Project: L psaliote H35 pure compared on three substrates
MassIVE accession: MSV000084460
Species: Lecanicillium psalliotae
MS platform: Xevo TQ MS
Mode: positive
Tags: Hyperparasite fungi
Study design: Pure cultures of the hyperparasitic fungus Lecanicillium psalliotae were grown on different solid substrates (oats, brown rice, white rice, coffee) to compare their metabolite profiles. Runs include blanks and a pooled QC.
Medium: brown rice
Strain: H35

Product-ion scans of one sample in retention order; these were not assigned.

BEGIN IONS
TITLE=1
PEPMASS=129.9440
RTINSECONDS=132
117.0607 78
124.9653 100
END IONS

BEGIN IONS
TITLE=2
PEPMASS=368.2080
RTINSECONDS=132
158.9355 20
199.1541 10
202.9204 9
213.9107 10
228.8633 15
239.8879 13
240.8643 12
240.9284 20
244.9872 14
246.8957 13
250.9474 10
252.8271 11
262.0378 10
267.8907 10
267.9991 13
275.8700 12
280.9837 10
282.8629 11
285.1009 21
285.1536 33
290.9117 18
292.1279 12
292.9767 9
293.0998 9
300.8523 32
314.0627 12
326.0732 9
326.9672 23
327.0312 32
327.0752 100
330.1356 10
330.9920 13
331.0679 11
350.8744 13
351.2132 16
355.0589 16
END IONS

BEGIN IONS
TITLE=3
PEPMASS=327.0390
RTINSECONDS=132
150.0786 19
172.8607 16
175.0562 32
175.1241 15
187.0188 26
195.9351 21
202.8739 100
204.9996 16
209.8281 15
211.0924 17
215.0114 27
215.0232 23
216.9799 22
229.0834 19
229.9083 14
240.8746 20
240.9498 18
241.0610 36
244.8663 18
245.1184 53
246.8630 63
248.8622 60
251.0551 26
253.1417 23
266.8846 18
267.1222 51
269.1314 18
269.9706 33
271.1427 97
284.9866 20
286.1318 44
292.9318 20
292.9916 50
298.9904 15
310.0724 15
312.2113 51
END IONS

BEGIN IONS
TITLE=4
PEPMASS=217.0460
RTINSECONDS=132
76.0780 34
92.9010 11
94.8967 9
96.9579 11
116.1100 100
124.1170 19
129.9519 16
130.0697 12
130.9630 37
131.0698 12
132.0200 11
133.9217 34
133.9309 53
136.9312 12
137.0525 14
138.9724 10
141.0084 31
142.9063 22
143.0384 12
145.0743 9
148.9968 14
151.0679 12
158.0023 16
158.9005 13
158.9178 14
163.0228 12
165.0605 17
175.0576 31
178.0082 14
183.9355 12
184.9281 11
189.0470 12
198.9727 18
199.0306 13
201.0511 56
203.1855 64
END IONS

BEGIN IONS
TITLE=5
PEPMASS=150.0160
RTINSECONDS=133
93.0687 82
94.0430 94
96.0592 50
105.0367 100
110.0709 59
113.0225 40
121.0266 58
121.0489 85
131.0324 82
150.0134 39
END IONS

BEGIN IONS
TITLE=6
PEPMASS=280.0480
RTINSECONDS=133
123.0773 5
150.0786 86
151.0779 11
156.8688 5
173.0543 7
201.0476 100
202.0511 26
END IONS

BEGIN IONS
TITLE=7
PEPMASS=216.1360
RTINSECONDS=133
59.0519 13
76.0776 47
77.0376 12
96.9633 8
104.9583 19
116.1079 100
117.1099 8
123.1188 12
130.9631 6
133.0448 10
133.9277 44
135.0443 30
135.9330 8
137.9929 7
141.0071 18
150.0102 9
153.0163 8
156.0178 10
159.0155 6
160.0041 23
160.0687 6
160.9922 7
174.0029 19
174.0341 13
174.0994 6
174.9677 7
175.0548 6
178.0107 10
198.1880 19
199.0176 6
199.0659 20
201.0491 12
END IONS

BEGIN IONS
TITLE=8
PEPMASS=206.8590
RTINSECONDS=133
84.9586 18
102.9795 8
111.9819 15
111.9900 16
120.9496 5
122.9146 16
123.0843 8
126.9984 7
127.0284 7
138.9623 10
139.9403 11
140.9750 5
146.9701 22
147.0288 11
147.8868 6
147.9745 5
148.9500 7
150.0533 6
156.9759 27
162.0280 6
162.0695 10
162.0990 5
164.9815 58
165.9786 9
166.0506 23
166.9383 10
166.9600 100
167.9338 7
168.0656 11
169.0399 21
173.0439 10
183.1210 6
184.9689 14
190.9898 14
192.0668 19
192.1046 7
END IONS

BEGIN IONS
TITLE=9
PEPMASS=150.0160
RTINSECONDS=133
68.0589 68
89.9836 82
92.0267 71
105.0350 100
109.0509 68
111.0837 62
111.9827 44
119.0461 55
132.0129 56
133.0219 38
150.0190 49
END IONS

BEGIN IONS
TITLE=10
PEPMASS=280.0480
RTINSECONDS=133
150.0776 85
151.0848 5
201.0471 100
202.0508 17
END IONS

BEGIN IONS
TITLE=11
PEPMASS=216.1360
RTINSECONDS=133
72.9342 4
76.0781 45
84.0824 18
85.0817 4
87.0060 5
92.9013 11
116.1065 100
122.0729 5
131.9973 5
132.9263 5
133.1001 5
133.9281 26
134.9314 5
134.9576 5
135.9201 6
135.9288 7
141.0058 6
142.1233 5
154.0469 16
156.0395 7
156.9423 5
157.0416 5
158.0635 4
159.0471 5
159.1217 10
160.1319 17
160.9136 8
178.0051 4
178.0189 4
181.0215 5
198.0454 5
198.1856 7
200.0402 14
201.0518 9
201.0669 6
201.1021 5
END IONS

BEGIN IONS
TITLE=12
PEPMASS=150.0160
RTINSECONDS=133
89.9876 29
91.0527 70
96.0812 100
102.0088 32
104.9932 61
105.0320 41
108.0555 54
122.0746 37
123.0655 65
125.0591 59
131.0033 26
131.0117 33
133.0003 44
133.0742 26
134.0552 30
135.0542 39
135.0672 31
136.0115 29
147.1485 59
END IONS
